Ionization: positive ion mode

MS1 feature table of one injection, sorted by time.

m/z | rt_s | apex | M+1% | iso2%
184.003 | 418 | 6.0e3 | - | -
149.081 | 418 | 3.8e3 | - | -
627.531 | 419 | 4.3e3 | - | -
450.291 | 419 | 4.0e3 | - | -
229.139 | 419 | 3.3e3 | - | -
134.117 | 419 | 6.7e3 | - | -
297.239 | 419 | 3.9e3 | 19 | -
761.592 | 419 | 4.6e3 | - | -
508.338 | 420 | 4.0e3 | - | -
441.188 | 420 | 4.5e3 | - | -
285.241 | 420 | 3.2e3 | - | -
258.130 | 420 | 3.7e3 | - | -
338.345 | 421 | 7.7e3 | - | -
231.909 | 421 | 6.9e3 | - | -
280.097 | 421 | 6.4e3 | - | -
151.035 | 421 | 6.1e3 | - | -
100.112 | 421 | 3.1e3 | - | -
566.276 | 421 | 2.5e4 | 25 | 6
782.565 | 421 | 1.7e4 | 37 | -
550.385 | 421 | 1.6e4 | 25 | -
480.404 | 421 | 1.5e4 | 27 | -
572.368 | 421 | 1.4e4 | 23 | -
808.578 | 421 | 1.0e4 | 34 | -
588.254 | 421 | 7.2e3 | - | -
302.616 | 421 | 6.8e3 | - | -
583.269 | 421 | 6.0e3 | - | -
810.595 | 421 | 5.6e3 | 40 | -
448.288 | 421 | 5.3e3 | - | -
725.555 | 421 | 4.7e3 | 38 | -
806.562 | 421 | 4.7e3 | - | -
828.543 | 421 | 3.7e3 | 37 | -
605.245 | 421 | 3.6e3 | - | -
589.175 | 421 | 3.2e3 | - | -
620.193 | 421 | 3.1e3 | - | -
538.245 | 421 | 2.4e4 | 26 | 43
461.265 | 421 | 2.4e4 | 19 | -
269.643 | 421 | 1.9e4 | 25 | -
518.254 | 421 | 1.3e4 | 19 | -
504.533 | 421 | 1.3e4 | - | -
520.772 | 421 | 6.5e3 | - | -
529.253 | 421 | 5.0e3 | - | -
760.925 | 421 | 4.1e3 | 75 | -
579.270 | 421 | 3.6e3 | - | -
310.309 | 422 | 2.2e4 | 20 | -
963.636 | 422 | 1.8e4 | 43 | 13
500.246 | 422 | 8.4e3 | - | -
483.945 | 422 | 8.2e3 | - | -
985.610 | 422 | 7.3e3 | 59 | 27
290.139 | 422 | 6.6e3 | - | -
464.532 | 422 | 6.3e3 | - | -
493.810 | 422 | 5.4e3 | 91 | -
421.270 | 422 | 5.1e3 | - | -
512.284 | 422 | 5.1e3 | 72 | -
270.144 | 422 | 4.9e3 | - | -
271.980 | 422 | 4.2e3 | - | -
252.649 | 422 | 3.6e3 | - | -
273.166 | 422 | 9.8e3 | - | -
781.953 | 422 | 5.1e3 | 94 | -
531.307 | 422 | 1.2e4 | 56 | -
533.306 | 422 | 7.9e3 | 41 | -
500.799 | 422 | 5.6e3 | - | -
491.793 | 422 | 3.6e3 | 50 | -
514.333 | 423 | 2.0e4 | 63 | -
541.294 | 423 | 1.2e4 | 52 | -
273.674 | 423 | 8.8e3 | - | -
794.990 | 423 | 6.5e3 | 91 | -
839.523 | 423 | 7.3e3 | 89 | -
510.770 | 423 | 3.3e3 | 58 | -
525.019 | 423 | 2.4e4 | - | -
282.673 | 423 | 2.2e4 | 28 | -
184.073 | 423 | 1.5e4 | - | -
294.189 | 423 | 1.3e4 | 44 | -
528.918 | 423 | 1.1e4 | - | -
283.661 | 423 | 6.7e3 | - | -
797.034 | 423 | 6.3e3 | 110 | -
177.958 | 423 | 4.7e3 | - | -
295.190 | 423 | 3.9e3 | - | -
527.601 | 423 | 3.8e3 | - | -
388.204 | 423 | 3.4e3 | 43 | -
314.030 | 423 | 3.2e3 | - | -
530.378 | 424 | 2.5e4 | - | -
552.330 | 424 | 2.3e4 | 48 | -
535.357 | 424 | 2.1e4 | 93 | -
808.026 | 424 | 1.5e4 | 97 | -
311.163 | 424 | 9.5e3 | 37 | -
375.214 | 424 | 5.8e3 | 57 | -
847.510 | 424 | 4.7e3 | 95 | -
272.659 | 424 | 4.1e3 | - | -
299.655 | 424 | 3.5e3 | - | -
814.012 | 424 | 3.4e3 | 99 | -
554.332 | 424 | 1.7e4 | 57 | -
592.346 | 424 | 1.5e4 | 32 | -
303.191 | 424 | 9.1e3 | 47 | -
315.650 | 424 | 7.6e3 | 43 | -
585.830 | 424 | 5.5e3 | 46 | -
831.028 | 424 | 5.0e3 | 101 | -
571.305 | 424 | 5.0e3 | 55 | -
312.162 | 424 | 4.8e3 | 34 | -
593.811 | 424 | 4.2e3 | - | -
572.307 | 424 | 3.7e3 | 62 | -
333.622 | 424 | 3.6e3 | - | -
626.301 | 424 | 1.2e4 | 22 | 27
547.598 | 424 | 8.7e3 | - | -
291.650 | 424 | 6.3e3 | - | -
546.894 | 424 | 4.9e3 | - | -
580.293 | 424 | 3.6e3 | - | -
295.187 | 424 | 3.2e3 | - | -
631.328 | 425 | 2.5e4 | 22 | 4
625.312 | 425 | 2.0e4 | - | -
323.638 | 425 | 1.9e4 | 33 | -
646.277 | 425 | 1.5e4 | 53 | 26
600.401 | 425 | 1.1e4 | 28 | -
614.336 | 425 | 9.0e3 | 29 | -
332.627 | 425 | 8.3e3 | 36 | -
630.301 | 425 | 7.3e3 | - | -
563.823 | 425 | 3.4e3 | - | -
450.294 | 425 | 4.7e3 | 26 | -
622.384 | 425 | 3.1e3 | - | -
468.441 | 425 | 2.5e4 | 30 | -
442.389 | 425 | 4.6e3 | - | -
475.281 | 425 | 4.4e3 | 27 | -
396.383 | 426 | 1.6e4 | 25 | -
458.419 | 426 | 3.4e3 | 28 | -
184.002 | 427 | 4.4e3 | - | -
239.966 | 427 | 3.8e3 | - | -
441.297 | 428 | 7.6e3 | - | -
255.945 | 428 | 4.4e3 | - | -
488.357 | 428 | 2.0e4 | - | -
530.322 | 428 | 1.2e4 | 24 | -
143.996 | 428 | 7.8e3 | - | -
273.650 | 428 | 5.5e3 | - | -
490.329 | 428 | 5.0e3 | 27 | -
494.317 | 428 | 3.6e3 | - | -
273.646 | 428 | 5.6e3 | - | -
367.322 | 428 | 4.6e3 | - | -
297.239 | 428 | 3.9e3 | - | -
239.969 | 428 | 3.5e3 | - | -
503.245 | 428 | 3.4e3 | - | -
425.267 | 428 | 5.4e3 | 28 | -
261.130 | 429 | 3.9e3 | - | -
311.257 | 429 | 3.7e3 | 25 | -
294.671 | 429 | 2.6e4 | 35 | -
550.623 | 429 | 1.2e4 | - | -
634.337 | 429 | 1.0e4 | - | -
273.914 | 429 | 3.4e3 | - | -
214.918 | 430 | 1.3e4 | - | -
225.911 | 430 | 6.9e3 | - | -
485.261 | 430 | 3.6e3 | - | -
229.142 | 430 | 3.5e3 | - | -
239.966 | 430 | 3.7e3 | - | -
507.270 | 431 | 1.3e4 | - | -
472.362 | 431 | 4.0e3 | - | -
337.104 | 431 | 3.1e3 | 27 | -
341.304 | 431 | 8.5e3 | - | -
530.347 | 431 | 7.4e3 | 33 | -
229.139 | 431 | 3.3e3 | - | -
548.294 | 432 | 1.2e4 | 21 | -
564.261 | 432 | 6.7e3 | - | -
411.308 | 432 | 4.4e3 | 30 | -
409.164 | 432 | 3.4e3 | - | -
359.150 | 432 | 9.8e3 | 24 | -
325.200 | 432 | 6.1e3 | 37 | 31
282.635 | 432 | 5.8e3 | - | -
588.344 | 432 | 3.7e3 | - | -
790.548 | 432 | 3.2e3 | 36 | -
725.555 | 433 | 1.1e4 | 40 | -
285.221 | 433 | 9.7e3 | - | -
828.547 | 433 | 8.1e3 | 47 | 20
756.549 | 433 | 3.4e3 | 38 | -
267.210 | 433 | 3.4e3 | - | -
258.133 | 433 | 3.4e3 | - | -
808.579 | 433 | 2.0e4 | 40 | -
304.233 | 433 | 2.0e4 | 12 | -
810.595 | 433 | 1.3e4 | 37 | -
567.271 | 433 | 8.6e3 | - | -
835.661 | 433 | 4.7e3 | - | -
422.727 | 433 | 3.7e3 | 33 | -
727.564 | 433 | 3.7e3 | - | -
829.546 | 433 | 3.4e3 | - | -
867.541 | 433 | 4.7e3 | 58 | -
736.937 | 433 | 4.6e3 | 69 | 25
563.277 | 433 | 3.7e3 | - | -
300.289 | 433 | 3.3e3 | - | -
448.317 | 433 | 2.3e4 | - | -
467.935 | 433 | 1.7e4 | - | -
253.652 | 433 | 1.3e4 | - | -
477.314 | 433 | 1.2e4 | 45 | -
953.618 | 433 | 7.6e3 | 60 | 39
504.778 | 433 | 6.0e3 | 33 | -
423.287 | 433 | 5.6e3 | 23 | -
991.573 | 433 | 4.9e3 | 42 | -
926.547 | 433 | 4.8e3 | 48 | -
496.285 | 433 | 4.8e3 | 68 | -
283.137 | 433 | 4.2e3 | - | -
254.158 | 433 | 3.5e3 | - | -
425.300 | 433 | 3.1e3 | - | -
488.538 | 434 | 2.6e4 | - | -
312.326 | 434 | 2.4e4 | 21 | -
484.251 | 434 | 2.0e4 | - | -
931.648 | 434 | 1.6e4 | 47 | 21
